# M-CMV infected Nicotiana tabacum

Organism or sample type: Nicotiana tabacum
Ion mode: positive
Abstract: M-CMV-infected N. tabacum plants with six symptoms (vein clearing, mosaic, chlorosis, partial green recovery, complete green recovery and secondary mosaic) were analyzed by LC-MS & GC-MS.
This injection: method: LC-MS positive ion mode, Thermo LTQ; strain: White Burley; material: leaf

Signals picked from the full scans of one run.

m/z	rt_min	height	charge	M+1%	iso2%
859.6	4.26	1.4e4	-	-	-
554.3	4.26	4.3e4	-	-	-
559.6	4.26	2.4e4	1	38	-
260.2	4.26	1.9e4	-	-	-
821.3	4.26	1.8e4	-	-	-
547.7	4.26	1.4e4	-	-	-
237.2	4.27	2.2e4	-	-	-
537.2	4.27	2.1e4	-	-	-
432.5	4.27	1.4e4	-	-	-
490.0	4.28	2.0e4	-	-	-
953.7	4.28	1.5e4	-	-	-
347.3	4.28	1.4e4	-	-	-
268.1	4.28	5.3e4	-	-	-
492.3	4.28	5.2e4	-	-	-
433.4	4.28	4.3e4	-	-	-
459.5	4.28	2.0e4	1	32	-
428.3	4.28	1.6e4	-	-	-
515.5	4.28	1.5e4	-	-	-
273.3	4.29	1.5e4	-	-	-
512.5	4.29	1.3e4	-	-	-
511.2	4.29	1.3e4	-	-	-
481.4	4.29	1.3e4	-	-	-
323.3	4.31	2.1e4	-	-	-
346.3	4.31	1.8e4	-	-	-
162.1	4.31	1.6e4	-	-	-
360.0	4.31	1.4e4	-	-	-
100.1	4.31	1.4e4	-	-	-
266.2	4.31	1.3e4	-	-	-
318.2	4.31	3.5e4	-	-	-
294.4	4.31	1.7e4	-	-	-
148.1	4.31	1.7e4	-	-	-
504.6	4.31	1.4e4	-	-	-
413.4	4.32	2.4e4	-	-	-
857.5	4.32	1.6e4	-	-	-
405.2	4.33	3.7e4	-	-	-
226.1	4.33	3.5e4	-	-	-
390.2	4.33	2.7e4	-	-	-
406.3	4.33	2.3e4	-	-	-
520.0	4.33	2.0e4	-	-	-
225.2	4.33	1.9e4	-	-	-
354.7	4.33	1.5e4	-	-	-
282.2	4.33	1.4e4	-	-	-
861.6	4.33	1.4e4	1	60	-
466.2	4.33	1.4e4	-	-	-
521.1	4.33	1.3e4	-	-	-
493.2	4.34	5.0e4	-	-	-
494.3	4.34	2.7e4	1	45	-
300.3	4.34	2.4e4	-	-	-
243.2	4.34	1.8e4	-	-	-
545.4	4.34	1.8e4	-	-	-
408.3	4.34	1.7e4	-	-	-
265.2	4.34	1.5e4	-	-	-
382.4	4.34	1.4e4	-	-	-
190.0	4.34	4.5e4	-	-	-
303.6	4.34	3.0e4	-	-	-
286.3	4.34	2.8e4	-	-	-
315.3	4.34	2.0e4	-	-	-
578.9	4.35	3.3e4	-	-	-
178.2	4.35	2.3e4	-	-	-
589.8	4.35	1.9e4	-	-	-
285.3	4.35	1.5e4	-	-	-
496.4	4.35	1.5e4	-	-	-
92.2	4.36	3.0e4	-	-	-
179.2	4.36	2.9e4	-	-	-
330.4	4.36	2.8e4	-	-	-
173.1	4.36	2.5e4	-	-	-
331.4	4.36	2.0e4	-	-	-
691.5	4.36	1.8e4	-	-	-
143.1	4.36	1.7e4	-	-	-
312.2	4.36	1.7e4	-	-	-
295.5	4.36	4.5e4	-	-	-
587.5	4.36	4.1e4	1	22	-
440.2	4.36	2.1e4	-	-	-
642.5	4.36	2.1e4	-	-	-
399.3	4.36	1.8e4	-	-	-
690.7	4.36	1.8e4	-	-	-
419.3	4.36	1.5e4	-	-	-
369.2	4.36	1.5e4	-	-	-
444.2	4.36	1.4e4	-	-	-
776.5	4.36	1.3e4	-	-	-
581.6	4.36	1.3e4	-	-	-
479.4	4.36	1.3e4	-	-	-
422.2	4.36	1.3e4	-	-	-
334.4	4.37	5.7e4	1	20	12
355.0	4.37	2.6e4	-	-	-
459.4	4.37	2.4e4	1	40	-
520.5	4.37	1.4e4	-	-	-
85.0	4.38	2.7e4	-	-	-
490.4	4.38	1.9e4	1	49	-
561.5	4.39	3.3e4	1	32	-
225.2	4.39	2.8e4	-	-	-
814.6	4.39	1.3e4	-	-	-
619.4	4.39	1.3e4	-	-	-
86.4	4.39	5.3e4	-	-	-
428.3	4.39	4.2e4	1	35	-
538.4	4.39	1.7e4	-	-	-
582.1	4.39	1.3e4	-	-	-
464.3	4.40	1.9e4	-	-	-
125.0	4.40	1.8e4	-	-	-
838.8	4.40	1.8e4	-	-	-
514.5	4.40	1.6e4	-	-	-
433.4	4.40	1.6e4	-	-	-
777.3	4.40	1.5e4	1	45	-
308.3	4.40	1.4e4	-	-	-
424.3	4.40	1.3e4	-	-	-
380.2	4.41	2.4e4	-	-	-
385.4	4.42	3.2e4	1	37	-
381.4	4.42	2.8e4	-	-	-
824.4	4.42	2.1e4	-	-	-
823.4	4.42	1.7e4	-	-	-
362.2	4.42	1.6e4	-	-	-
278.5	4.42	4.8e4	-	-	-
545.6	4.42	2.5e4	-	-	-
539.4	4.42	2.2e4	-	-	-
258.1	4.42	2.1e4	-	-	-
357.3	4.42	2.0e4	-	-	-
263.2	4.42	1.7e4	-	-	-
257.3	4.42	1.6e4	-	-	-
352.3	4.42	1.5e4	-	-	-
505.3	4.42	1.3e4	-	-	-
851.0	4.43	2.3e4	-	-	-
483.2	4.43	1.9e4	-	-	-
540.3	4.43	1.7e4	-	-	-
501.5	4.44	1.8e4	-	-	-
851.6	4.44	1.8e4	-	-	-
448.3	4.44	1.7e4	-	-	-
967.3	4.45	3.3e4	1	65	29
179.3	4.45	2.5e4	-	-	-
845.5	4.45	1.5e4	1	45	-
507.5	4.45	1.5e4	-	-	-
144.1	4.45	1.4e4	-	-	-
267.7	4.45	2.2e4	-	-	-
379.3	4.46	4.6e4	-	-	-
324.2	4.46	3.8e4	-	-	-
329.3	4.46	2.8e4	-	-	-
477.5	4.46	2.3e4	-	-	-
268.2	4.46	2.2e4	-	-	-
133.0	4.46	2.1e4	-	-	-
541.5	4.46	1.6e4	-	-	-
472.2	4.46	1.5e4	-	-	-
251.1	4.46	1.4e4	-	-	-
475.2	4.46	1.3e4	-	-	-
310.3	4.46	1.3e4	-	-	-
437.4	4.46	1.3e4	-	-	-
226.2	4.47	3.5e4	-	-	-
347.2	4.47	3.2e4	-	-	-
346.2	4.47	3.2e4	-	-	-
222.1	4.47	2.9e4	-	-	-
953.7	4.47	1.5e4	-	-	-
441.6	4.47	1.4e4	-	-	-
330.2	4.47	1.3e4	-	-	-
117.0	4.47	1.3e4	-	-	-
977.6	4.47	2.0e4	1	54	-
411.2	4.47	1.6e4	-	-	-
422.3	4.47	1.4e4	-	-	-
636.4	4.47	1.3e4	-	-	-
407.5	4.48	4.0e4	-	-	-
383.5	4.48	2.2e4	-	-	-
389.3	4.48	1.9e4	-	-	-
427.4	4.48	1.8e4	-	-	-
554.1	4.48	1.6e4	-	-	-
390.3	4.48	1.6e4	-	-	-
535.7	4.48	1.4e4	-	-	-
598.3	4.49	4.3e4	-	-	-
328.3	4.49	1.5e4	-	-	-
638.5	4.49	1.5e4	-	-	-
879.8	4.49	1.4e4	-	-	-
637.4	4.49	1.4e4	-	-	-
258.1	4.50	4.8e4	-	-	-
603.5	4.50	2.1e4	-	-	-
361.3	4.50	1.7e4	-	-	-
387.7	4.50	1.6e4	-	-	-
452.2	4.50	1.6e4	-	-	-
106.9	4.50	1.6e4	-	-	-
321.2	4.50	1.4e4	-	-	-
515.5	4.50	1.4e4	-	-	-
291.1	4.51	7.1e4	1	22	-
360.3	4.51	3.0e4	-	-	-
313.3	4.51	2.2e4	-	-	-
322.3	4.51	1.5e4	-	-	-
363.4	4.51	7.3e4	1	21	-
305.2	4.51	5.8e4	1	29	-
348.3	4.51	3.3e4	1	38	-
323.2	4.51	2.4e4	-	-	-
340.3	4.51	1.8e4	-	-	-
385.4	4.51	1.7e4	-	-	-
466.4	4.51	1.5e4	-	-	-
893.4	4.52	3.9e4	1	46	-
325.4	4.52	3.8e4	1	20	20
915.5	4.52	2.2e4	-	-	-
547.6	4.52	1.9e4	1	42	-
587.4	4.52	1.3e4	-	-	-
839.2	4.53	3.3e4	-	-	-
626.6	4.53	3.2e4	1	51	-
545.5	4.53	2.9e4	-	-	-
525.4	4.53	2.5e4	-	-	-
546.6	4.53	2.1e4	-	-	-
480.5	4.53	1.9e4	-	-	-
388.3	4.53	1.8e4	-	-	-
286.2	4.53	1.5e4	-	-	-
